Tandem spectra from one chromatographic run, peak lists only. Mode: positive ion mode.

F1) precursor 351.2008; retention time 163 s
89.055 (999), 107.068 (59), 133.084 (524), 144.075 (731), 166.088 (296), 177.107 (313), 188.103 (254), 210.114 (259), 221.137 (275), 329.180 (65)

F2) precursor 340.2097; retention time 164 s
80.050 (133), 87.037 (80), 89.056 (775), 102.066 (107), 111.070 (129), 124.078 (295), 133.083 (999), 146.093 (201), 177.110 (243), 338.110 (471)

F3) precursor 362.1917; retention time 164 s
133.086 (15), 144.074 (10), 166.089 (9), 299.115 (11), 321.099 (13), 359.173 (18), 359.683 (12), 360.181 (29), 360.221 (10), 362.192 (999)

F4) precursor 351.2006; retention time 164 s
89.058 (999), 125.083 (149), 133.083 (479), 144.075 (714), 166.090 (366), 177.112 (845), 188.107 (642), 203.105 (181), 210.116 (624), 221.135 (190)

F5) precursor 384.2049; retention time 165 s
89.056 (18), 133.082 (7), 166.095 (7), 177.112 (8), 210.115 (9), 373.719 (12), 381.696 (33), 382.082 (5), 382.198 (24), 384.205 (999)

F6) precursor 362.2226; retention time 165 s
80.051 (178), 89.055 (853), 124.078 (271), 133.084 (999), 134.086 (122), 146.090 (229), 155.097 (133), 177.112 (336), 199.124 (170), 221.136 (160)

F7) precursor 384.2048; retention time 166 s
89.054 (15), 133.087 (11), 166.092 (5), 254.145 (7), 381.196 (7), 381.697 (21), 382.196 (5), 382.700 (7), 384.205 (999)

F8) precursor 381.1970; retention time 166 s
89.057 (51), 151.067 (55), 166.087 (118), 177.110 (78), 188.099 (50), 210.116 (92), 221.138 (62), 359.187 (49), 373.224 (75), 381.197 (999)

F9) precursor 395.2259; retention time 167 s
89.056 (999), 133.084 (782), 144.077 (893), 166.090 (978), 177.111 (349), 188.103 (402), 210.114 (410), 221.137 (203), 232.128 (335), 337.105 (128)

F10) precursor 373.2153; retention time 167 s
89.056 (237), 119.082 (174), 133.084 (146), 135.114 (160), 151.111 (127), 166.093 (182), 175.150 (262), 177.106 (130), 193.155 (279), 211.167 (999)

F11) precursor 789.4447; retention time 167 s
89.056 (7), 133.080 (7), 473.149 (7), 517.160 (7), 750.895 (6), 752.502 (6), 769.477 (7), 785.489 (29), 786.498 (13), 789.446 (999)

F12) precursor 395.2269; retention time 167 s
89.055 (766), 133.083 (661), 144.075 (999), 166.088 (846), 177.112 (313), 188.103 (788), 210.115 (249), 221.134 (138), 232.128 (210), 254.143 (125)

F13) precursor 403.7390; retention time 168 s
89.056 (880), 133.082 (475), 144.074 (870), 166.092 (623), 177.110 (643), 210.116 (999), 240.109 (564), 276.152 (494), 303.112 (554), 395.229 (831)

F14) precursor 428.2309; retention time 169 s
89.058 (13), 133.085 (7), 166.090 (27), 188.103 (23), 221.140 (6), 417.236 (16), 425.228 (19), 425.725 (48), 426.226 (20), 428.231 (999)

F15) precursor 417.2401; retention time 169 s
89.056 (999), 133.084 (811), 144.074 (480), 166.087 (330), 177.112 (594), 188.102 (394), 210.117 (352), 232.126 (192), 283.175 (198), 417.238 (142)

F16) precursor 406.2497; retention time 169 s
80.053 (103), 89.056 (970), 102.064 (425), 133.084 (999), 155.097 (520), 177.110 (792), 199.123 (151), 221.138 (124), 391.184 (93), 404.714 (82)

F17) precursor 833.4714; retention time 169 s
211.060 (21), 313.096 (24), 357.194 (17), 404.815 (16), 409.237 (25), 448.297 (23), 525.035 (20), 598.297 (19), 691.218 (24), 833.470 (999)

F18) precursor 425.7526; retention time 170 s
89.057 (782), 90.055 (565), 166.090 (565), 188.103 (641), 210.117 (725), 221.133 (612), 254.145 (999), 276.159 (688), 417.240 (848), 418.259 (490)

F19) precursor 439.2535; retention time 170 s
89.056 (999), 133.083 (979), 144.074 (417), 166.089 (770), 177.111 (442), 188.101 (554), 210.116 (505), 232.134 (254), 254.139 (198), 265.165 (263)

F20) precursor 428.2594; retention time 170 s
89.056 (889), 102.064 (478), 124.078 (216), 133.083 (999), 146.090 (181), 155.095 (226), 177.111 (618), 199.127 (122), 221.139 (205), 425.728 (113)

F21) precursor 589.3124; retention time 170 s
87.039 (62), 89.055 (99), 133.085 (152), 199.094 (54), 316.682 (78), 524.957 (49), 586.304 (149), 586.802 (115), 587.304 (93), 589.311 (999)

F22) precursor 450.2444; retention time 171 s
133.084 (18), 144.077 (21), 166.090 (14), 188.103 (21), 254.142 (16), 435.217 (13), 439.255 (24), 447.241 (31), 447.740 (64), 450.244 (999)

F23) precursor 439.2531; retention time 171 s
89.054 (614), 133.083 (863), 144.075 (999), 166.088 (772), 175.090 (227), 177.110 (351), 188.103 (955), 210.117 (213), 221.139 (147), 232.127 (141)

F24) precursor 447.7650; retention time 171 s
89.054 (493), 102.065 (228), 133.086 (999), 144.077 (475), 177.112 (419), 188.103 (302), 407.066 (265), 439.247 (241), 439.750 (351), 445.240 (253)

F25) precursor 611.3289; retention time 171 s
89.055 (72), 133.083 (173), 155.071 (63), 327.202 (61), 331.175 (79), 404.227 (61), 608.313 (251), 608.826 (197), 609.320 (135), 611.325 (999)

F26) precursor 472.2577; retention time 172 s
89.055 (32), 166.086 (21), 177.109 (14), 188.103 (14), 210.110 (14), 461.267 (49), 469.249 (82), 469.754 (71), 470.251 (31), 472.257 (999)

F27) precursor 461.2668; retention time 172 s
89.055 (383), 131.069 (124), 133.083 (999), 144.072 (315), 155.098 (162), 166.088 (592), 177.110 (226), 188.102 (506), 210.121 (148), 221.139 (324)

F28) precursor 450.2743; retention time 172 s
80.051 (216), 87.039 (142), 89.056 (909), 102.063 (506), 133.084 (999), 146.093 (216), 155.098 (767), 177.109 (612), 199.124 (370), 221.135 (299)

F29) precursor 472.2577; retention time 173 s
89.056 (15), 133.088 (45), 177.109 (16), 188.102 (14), 232.128 (16), 461.269 (34), 469.247 (63), 469.751 (43), 470.262 (19), 472.257 (999)

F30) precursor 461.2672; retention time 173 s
89.056 (537), 133.084 (999), 144.071 (262), 166.089 (397), 177.114 (253), 188.103 (643), 210.114 (256), 221.140 (269), 232.133 (237), 283.173 (156)

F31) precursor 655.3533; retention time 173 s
337.105 (417), 338.110 (332), 339.107 (110), 634.397 (35), 644.863 (53), 652.346 (201), 652.838 (127), 653.238 (35), 653.364 (86), 655.352 (999)

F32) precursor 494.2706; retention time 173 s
89.056 (19), 133.082 (18), 166.089 (22), 188.104 (33), 479.237 (15), 483.782 (31), 491.258 (85), 491.770 (51), 492.259 (15), 494.270 (999)

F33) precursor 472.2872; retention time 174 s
89.057 (435), 102.064 (143), 124.077 (274), 133.084 (999), 155.098 (220), 168.106 (123), 177.110 (658), 221.139 (233), 446.001 (128), 469.249 (166)

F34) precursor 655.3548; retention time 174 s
131.065 (77), 133.085 (103), 337.105 (466), 338.112 (459), 339.105 (80), 459.284 (87), 505.251 (63), 652.343 (214), 652.842 (164), 655.350 (999)

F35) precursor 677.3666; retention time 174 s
89.058 (47), 133.082 (67), 337.103 (152), 365.134 (158), 666.384 (68), 666.885 (55), 674.350 (200), 674.861 (112), 675.382 (74), 677.364 (999)

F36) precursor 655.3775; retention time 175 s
89.056 (384), 133.082 (280), 167.063 (192), 177.105 (280), 337.103 (999), 338.107 (968), 339.101 (227), 393.902 (173), 415.125 (177), 653.349 (330)

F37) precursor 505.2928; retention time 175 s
89.055 (143), 144.073 (155), 177.111 (150), 179.003 (159), 188.102 (140), 267.053 (365), 285.059 (129), 295.049 (999), 313.059 (589), 459.136 (129)

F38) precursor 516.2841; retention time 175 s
133.079 (44), 233.061 (50), 233.083 (46), 283.027 (42), 302.988 (69), 304.999 (49), 513.263 (49), 513.782 (105), 514.285 (63), 516.286 (999)

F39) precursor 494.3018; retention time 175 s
89.056 (177), 133.086 (161), 267.055 (587), 285.017 (234), 285.065 (382), 286.071 (170), 303.032 (999), 305.028 (198), 459.132 (450), 460.141 (157)

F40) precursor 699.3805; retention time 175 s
89.052 (62), 133.086 (114), 177.112 (90), 301.098 (86), 630.110 (66), 688.384 (91), 696.369 (205), 696.883 (163), 697.370 (99), 699.376 (999)

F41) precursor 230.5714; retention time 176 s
105.030 (999), 106.034 (160), 145.014 (125), 149.057 (247), 160.988 (178), 163.027 (192), 179.002 (362), 197.010 (323), 207.054 (181), 215.022 (261)

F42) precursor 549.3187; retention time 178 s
233.078 (115), 337.104 (999), 338.106 (129)

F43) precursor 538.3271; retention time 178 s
89.055 (202), 124.076 (202), 133.083 (413), 155.098 (189), 177.112 (453), 180.100 (146), 221.134 (416), 230.069 (999), 523.259 (220), 523.934 (205)

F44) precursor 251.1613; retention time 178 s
99.078 (86), 165.005 (61), 199.003 (116), 216.026 (80), 234.147 (50), 238.034 (66), 247.084 (119), 247.867 (55), 251.161 (999)

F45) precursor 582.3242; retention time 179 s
133.085 (30), 144.073 (37), 166.090 (43), 267.141 (56), 386.215 (45), 443.086 (32), 571.339 (37), 579.817 (54), 580.340 (31), 582.324 (999)

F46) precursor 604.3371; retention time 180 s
89.058 (45), 177.115 (52), 188.103 (51), 390.004 (33), 442.357 (33), 562.282 (33), 593.345 (39), 600.810 (49), 601.867 (43), 604.333 (999)

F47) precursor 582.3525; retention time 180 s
89.056 (519), 102.062 (190), 131.065 (223), 133.084 (999), 177.111 (390), 178.115 (212), 221.139 (575), 461.285 (285), 516.285 (251), 571.335 (212)

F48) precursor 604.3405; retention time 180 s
89.058 (157), 102.065 (118), 124.078 (175), 133.083 (417), 177.109 (181), 199.124 (147), 221.134 (136), 243.151 (144), 601.329 (94), 604.336 (999)

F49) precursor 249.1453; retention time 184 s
129.047 (146), 138.993 (94), 184.096 (58), 209.080 (58), 232.068 (68), 232.121 (55), 249.146 (999)

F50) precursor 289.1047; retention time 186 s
112.109 (90), 121.009 (90), 149.060 (99), 177.931 (90), 231.067 (171), 247.060 (93), 265.077 (118), 267.084 (105), 282.158 (87), 289.103 (999)

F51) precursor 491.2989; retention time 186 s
137.064 (130), 279.826 (110), 335.096 (126), 396.325 (269), 401.256 (120), 414.339 (999), 415.339 (227), 416.422 (97), 446.933 (104), 469.242 (130)

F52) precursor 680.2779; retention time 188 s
208.129 (101), 278.125 (179), 323.119 (115), 331.201 (559), 332.203 (240), 337.109 (442), 338.109 (122), 365.139 (999), 366.139 (103), 677.350 (106)

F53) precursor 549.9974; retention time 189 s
87.042 (92), 102.068 (62), 133.088 (97), 177.111 (137), 188.104 (90), 199.126 (72), 221.142 (81), 337.107 (999), 338.113 (117), 339.115 (98)

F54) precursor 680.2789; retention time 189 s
208.132 (151), 278.123 (531), 322.117 (390), 331.199 (740), 332.206 (311), 337.103 (583), 338.107 (301), 365.136 (999), 366.139 (160), 566.338 (138)

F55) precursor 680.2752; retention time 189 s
206.118 (120), 208.131 (236), 322.113 (141), 331.204 (636), 337.105 (299), 365.141 (999), 366.143 (240), 447.203 (233), 555.191 (134), 560.893 (106)

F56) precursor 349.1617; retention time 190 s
79.051 (41), 83.081 (44), 151.953 (42), 203.113 (47), 258.147 (46), 264.896 (49), 265.882 (68), 273.974 (44), 332.655 (42), 349.164 (999)

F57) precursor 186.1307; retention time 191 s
93.032 (51), 103.050 (74), 127.094 (161), 135.083 (69), 135.943 (53), 143.956 (48), 145.102 (117), 146.103 (85), 163.113 (999), 181.128 (124)

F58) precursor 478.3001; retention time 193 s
187.109 (67), 213.160 (48), 313.660 (63), 342.078 (47), 380.330 (419), 381.336 (153), 398.341 (135), 399.349 (127), 414.663 (48), 478.299 (999)

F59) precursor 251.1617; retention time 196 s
99.046 (39), 113.057 (55), 135.119 (76), 138.977 (53), 145.018 (60), 186.006 (66), 205.035 (62), 209.102 (58), 244.135 (103), 251.162 (999)

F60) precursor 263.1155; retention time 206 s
261.110 (999), 263.116 (296)

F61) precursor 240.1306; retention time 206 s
105.030 (196), 117.087 (122), 163.073 (999), 164.077 (94)

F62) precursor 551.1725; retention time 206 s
277.075 (111), 295.088 (432), 313.060 (119), 313.093 (258), 331.061 (999), 332.068 (128), 333.058 (271), 515.192 (649), 516.196 (157), 551.176 (238)

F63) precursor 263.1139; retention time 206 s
261.110 (999), 263.115 (248)

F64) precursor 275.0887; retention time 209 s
99.982 (49), 191.031 (57), 191.067 (52), 206.071 (99), 215.085 (54), 233.129 (64), 252.923 (49), 255.838 (45), 264.099 (89), 275.089 (999)

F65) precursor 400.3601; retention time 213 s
191.146 (35), 248.938 (41), 293.863 (39), 301.069 (43), 349.689 (36), 356.998 (36), 367.004 (74), 377.001 (40), 398.343 (219), 400.356 (999)

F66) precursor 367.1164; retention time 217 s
180.992 (115), 251.185 (64), 266.149 (72), 292.167 (89), 309.991 (78), 311.118 (78), 346.052 (72), 360.996 (72), 365.138 (999), 367.112 (136)

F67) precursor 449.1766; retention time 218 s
149.059 (173), 163.079 (44), 184.080 (44), 193.088 (44), 255.077 (49), 261.108 (57), 405.483 (46), 407.049 (58), 447.229 (49), 449.177 (999)

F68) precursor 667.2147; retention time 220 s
337.105 (579), 338.106 (94), 353.100 (999), 354.102 (159)

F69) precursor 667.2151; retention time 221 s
337.107 (398), 338.109 (138), 353.100 (999), 354.102 (177)

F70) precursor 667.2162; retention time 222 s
181.090 (75), 217.055 (79), 260.218 (91), 326.205 (77), 337.106 (908), 338.112 (285), 353.098 (999), 354.107 (168), 404.878 (82), 622.036 (82)

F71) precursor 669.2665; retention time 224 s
337.105 (999), 338.112 (250), 342.670 (42), 353.098 (641), 354.103 (104), 354.137 (42), 609.263 (84), 669.273 (312)

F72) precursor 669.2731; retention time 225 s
239.076 (125), 337.107 (999), 338.076 (106), 338.114 (231), 353.100 (687), 354.110 (198), 549.230 (98), 609.247 (404), 622.037 (100), 669.272 (744)

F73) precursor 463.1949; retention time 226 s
232.027 (64), 261.107 (64), 296.183 (72), 317.156 (69), 339.228 (108), 347.104 (77), 373.039 (64), 400.273 (85), 461.262 (69), 463.194 (999)

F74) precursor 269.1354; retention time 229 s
84.073 (60), 95.081 (81), 105.022 (63), 197.153 (63), 209.115 (83), 215.026 (73), 228.030 (78), 250.189 (106), 265.068 (118), 269.134 (999)

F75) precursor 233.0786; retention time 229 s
105.030 (303), 122.081 (65), 155.992 (72), 160.006 (114), 180.997 (96), 189.091 (127), 197.005 (69), 209.977 (110), 225.116 (72), 233.075 (999)

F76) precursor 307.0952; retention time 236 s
145.097 (83), 149.135 (96), 199.126 (117), 263.091 (83), 265.129 (107), 266.967 (103), 273.994 (93), 305.160 (127), 305.207 (79), 307.095 (999)

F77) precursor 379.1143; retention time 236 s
95.086 (26), 131.088 (34), 254.205 (28), 265.143 (27), 310.236 (27), 321.103 (28), 331.218 (27), 349.205 (39), 356.993 (36), 379.114 (999)

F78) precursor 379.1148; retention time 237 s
109.098 (54), 139.989 (56), 183.025 (66), 195.094 (56), 217.157 (58), 265.150 (76), 311.112 (76), 313.198 (54), 349.211 (70), 379.115 (999)

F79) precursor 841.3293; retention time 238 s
485.135 (853), 527.699 (779), 579.360 (779), 611.075 (779), 622.020 (999), 658.325 (901), 721.307 (853), 781.318 (926), 782.337 (804), 792.460 (804)

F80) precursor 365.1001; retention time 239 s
89.058 (122), 143.028 (74), 219.003 (81), 233.087 (77), 299.051 (81), 309.118 (103), 313.899 (77), 335.008 (84), 363.222 (103), 365.103 (999)

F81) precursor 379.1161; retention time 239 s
140.090 (60), 195.122 (60), 257.152 (55), 261.109 (66), 285.133 (66), 289.110 (62), 305.213 (66), 356.365 (71), 377.186 (60), 379.115 (999)

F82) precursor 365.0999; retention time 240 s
123.023 (212), 171.091 (223), 180.987 (999), 255.064 (270), 297.116 (317), 303.014 (188), 335.024 (353), 347.887 (306)

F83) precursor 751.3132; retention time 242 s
180.079 (61), 391.188 (89), 407.068 (57), 437.193 (999), 438.201 (364), 439.201 (97), 491.030 (77), 689.597 (59), 692.044 (67), 710.109 (59)

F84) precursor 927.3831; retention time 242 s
353.204 (79), 507.232 (77), 579.227 (84), 688.295 (109), 752.566 (82), 807.360 (116), 867.354 (148), 868.384 (92), 899.359 (87), 927.383 (999)

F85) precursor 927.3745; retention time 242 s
380.041 (76), 616.004 (72), 658.635 (81), 663.037 (87), 867.358 (89), 868.367 (100), 888.819 (102), 896.429 (76), 924.454 (85), 927.381 (999)

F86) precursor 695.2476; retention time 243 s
151.150 (126), 302.173 (110), 337.104 (545), 338.106 (120), 381.129 (999), 382.135 (373), 383.268 (110), 425.005 (114), 460.013 (175), 635.649 (114)

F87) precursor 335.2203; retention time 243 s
84.953 (555), 105.030 (910), 126.967 (644), 149.054 (688), 158.974 (999), 194.996 (511), 246.906 (533), 248.087 (511), 258.860 (555), 306.084 (533)

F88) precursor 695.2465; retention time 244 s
337.106 (160), 338.109 (104), 356.974 (66), 381.132 (999), 381.703 (60), 382.128 (238), 388.957 (58), 443.042 (66), 525.723 (64), 567.003 (56)

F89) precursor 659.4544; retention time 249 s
337.109 (108), 339.264 (108), 355.264 (263), 357.279 (999), 358.283 (334), 373.275 (244), 451.044 (99), 469.047 (155), 619.226 (659), 620.230 (179)

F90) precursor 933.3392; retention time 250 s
469.049 (62), 619.225 (999), 620.228 (332), 621.227 (110), 637.237 (63)

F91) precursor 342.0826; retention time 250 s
105.030 (815), 106.032 (59), 149.057 (999), 212.983 (60), 238.998 (156), 265.015 (260), 281.030 (65), 283.026 (793), 284.026 (99), 342.081 (238)

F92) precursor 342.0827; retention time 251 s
105.030 (934), 149.057 (999), 150.061 (93), 238.997 (138), 265.013 (252), 283.026 (669), 284.033 (144), 285.027 (115), 340.114 (107), 342.081 (189)

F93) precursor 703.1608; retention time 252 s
389.048 (252), 390.054 (60), 391.044 (78), 407.056 (999), 408.061 (192), 409.054 (328), 703.165 (72)

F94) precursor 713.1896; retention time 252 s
337.102 (385), 338.099 (126), 396.676 (178), 399.080 (999), 399.190 (144), 400.077 (333), 417.079 (258), 562.675 (95), 612.047 (100), 706.021 (86)

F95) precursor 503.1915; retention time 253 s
149.059 (999), 150.062 (128), 193.061 (43), 193.088 (263), 249.121 (54), 293.100 (137), 337.126 (91), 348.132 (45), 474.013 (45), 501.302 (61)

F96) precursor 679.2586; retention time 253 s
146.097 (52), 247.055 (61), 337.107 (817), 338.112 (148), 363.127 (95), 365.140 (999), 366.137 (151), 380.061 (52), 406.019 (54), 677.399 (62)

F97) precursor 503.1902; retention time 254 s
139.115 (48), 149.058 (999), 150.059 (89), 158.088 (41), 193.086 (187), 194.090 (88), 293.099 (167), 341.165 (43), 364.069 (48), 457.175 (42)

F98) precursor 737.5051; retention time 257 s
177.116 (122), 181.045 (73), 324.095 (77), 361.022 (94), 426.211 (68), 459.731 (81), 571.712 (75), 609.303 (68), 655.064 (86), 737.508 (999)

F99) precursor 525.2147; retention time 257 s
143.071 (60), 169.083 (58), 178.995 (76), 261.105 (78), 262.111 (111), 262.878 (62), 305.104 (91), 309.149 (66), 403.150 (68), 525.209 (999)

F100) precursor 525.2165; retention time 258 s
148.117 (90), 261.107 (87), 268.937 (78), 403.152 (92), 409.129 (193), 422.956 (95), 489.169 (78), 523.283 (90), 523.335 (104), 525.209 (999)

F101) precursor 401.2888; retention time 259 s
115.957 (109), 151.045 (46), 187.041 (52), 339.116 (55), 353.322 (64), 367.201 (46), 376.989 (55), 399.113 (68), 399.375 (54), 401.285 (999)

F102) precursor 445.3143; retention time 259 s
95.006 (83), 99.981 (83), 135.081 (104), 216.115 (113), 233.226 (92), 299.000 (95), 371.073 (86), 387.834 (86), 406.127 (113), 445.317 (999)

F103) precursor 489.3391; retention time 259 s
162.933 (101), 221.021 (110), 272.100 (107), 285.043 (98), 332.257 (154), 388.301 (107), 467.053 (117), 486.234 (98), 486.787 (113), 489.339 (999)

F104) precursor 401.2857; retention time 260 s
115.965 (35), 148.954 (47), 267.217 (31), 275.152 (31), 277.079 (31), 329.204 (36), 394.885 (30), 399.075 (81), 399.311 (51), 401.286 (999)

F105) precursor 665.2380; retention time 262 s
337.105 (571), 338.107 (127), 351.121 (999), 352.125 (259), 663.393 (70), 663.434 (70)

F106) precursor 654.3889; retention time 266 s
337.104 (999), 338.105 (297), 339.115 (58), 654.386 (133)

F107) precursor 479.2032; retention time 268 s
209.042 (81), 308.294 (92), 339.286 (348), 340.294 (173), 365.139 (81), 415.792 (101), 452.754 (101), 459.311 (92), 462.296 (92), 479.204 (999)

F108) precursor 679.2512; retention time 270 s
337.105 (999), 338.108 (240), 365.136 (537), 366.140 (150)

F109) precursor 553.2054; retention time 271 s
133.061 (18), 149.055 (34), 163.071 (18), 193.089 (17), 333.091 (41), 334.100 (24), 551.322 (210), 551.570 (75), 551.663 (67), 553.204 (999)

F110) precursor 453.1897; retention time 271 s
139.064 (41), 155.019 (56), 273.163 (55), 297.122 (55), 312.083 (49), 331.159 (49), 402.216 (47), 434.075 (42), 451.275 (41), 453.188 (999)

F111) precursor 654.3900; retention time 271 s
133.083 (71), 210.118 (85), 335.161 (54), 337.107 (868), 338.106 (232), 353.172 (62), 652.320 (55), 652.395 (95), 652.733 (73), 654.382 (999)

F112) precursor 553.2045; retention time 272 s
89.057 (20), 133.082 (29), 333.092 (44), 388.310 (23), 431.165 (34), 550.325 (25), 551.321 (207), 551.566 (67), 551.655 (133), 553.205 (999)

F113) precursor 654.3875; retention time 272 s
133.083 (148), 144.073 (92), 177.106 (85), 188.102 (59), 276.156 (55), 337.105 (185), 652.040 (77), 652.391 (213), 652.726 (109), 654.382 (999)

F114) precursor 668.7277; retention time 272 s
89.055 (63), 133.085 (85), 144.079 (40), 177.109 (36), 210.110 (37), 211.120 (41), 232.129 (38), 666.708 (72), 667.070 (159), 668.726 (999)

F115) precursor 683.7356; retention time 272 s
337.104 (280), 338.105 (193), 365.138 (428), 366.138 (541), 367.141 (117), 680.357 (146), 681.357 (116), 681.745 (263), 682.093 (114), 683.733 (999)

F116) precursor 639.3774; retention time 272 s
89.055 (62), 133.083 (164), 165.090 (50), 166.089 (48), 177.110 (59), 365.138 (139), 637.356 (73), 637.385 (56), 637.712 (156), 639.376 (999)

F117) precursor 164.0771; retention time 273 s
105.030 (999), 106.033 (98), 164.077 (364)

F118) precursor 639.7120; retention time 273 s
124.079 (81), 133.084 (80), 155.098 (71), 210.116 (83), 311.701 (74), 365.136 (122), 637.368 (252), 637.708 (271), 638.057 (158), 639.710 (999)

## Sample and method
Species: Homo sapiens
Acquired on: maXis
Clinical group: healthy
Material: feces
Study: DrugMetabolism
MassIVE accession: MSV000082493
